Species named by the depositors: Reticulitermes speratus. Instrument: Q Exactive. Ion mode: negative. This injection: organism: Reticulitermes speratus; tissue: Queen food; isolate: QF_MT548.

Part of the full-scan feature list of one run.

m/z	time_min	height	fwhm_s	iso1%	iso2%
730.5444	35.87	2.5e4	9	35	-
281.9514	35.87	2.5e4	7	-	-
257.9204	35.87	2.3e4	7	-	-
826.5063	35.87	2.3e4	9	47	-
571.7751	35.87	1.8e4	7	-	-
363.8782	35.87	1.8e4	7	-	-
520.7793	35.87	1.7e4	13	-	-
484.8366	35.87	1.6e4	11	-	-
409.8703	35.87	1.6e4	38	-	-
384.8846	35.87	1.6e4	9	-	-
346.8752	35.87	1.5e4	7	-	-
393.8959	35.87	1.4e4	19	-	-
446.8388	35.87	1.2e4	9	-	-
428.8283	35.87	1.2e4	18	-	-
325.9083	35.87	1.2e4	9	-	-
458.8596	35.87	1.2e4	13	-	-
435.8963	35.87	1.1e4	16	-	-
227.8951	35.87	1.1e4	20	-	-
519.8589	35.87	1.1e4	9	-	-
577.7924	35.87	1.0e4	7	-	-
412.8547	35.87	9.9e3	21	-	-
437.9926	35.87	9.2e3	30	-	-
445.8343	35.87	9.1e3	26	-	-
360.9923	35.87	9.0e3	18	-	-
393.1743	35.87	8.6e3	91	-	-
241.9473	35.87	8.1e3	32	-	-
619.7957	35.87	8.1e3	60	-	-
654.7968	36.06	1.1e4	41	-	-
669.7868	36.06	1.0e4	34	-	-
620.8500	36.06	8.8e3	51	-	-
478.8556	36.17	3.1e4	251	-	-
608.5303	36.17	3.0e4	10	40	-
630.8055	36.17	1.4e4	47	-	-
546.8429	36.19	1.8e4	300	-	-
646.7799	36.19	1.4e4	102	-	-
511.7951	36.22	7.1e4	12	-	-
539.7904	36.22	6.5e4	12	-	-
498.7888	36.22	5.2e4	7	-	-
685.7617	36.32	8.1e3	44	-	-
529.8061	36.35	9.2e4	11	-	-
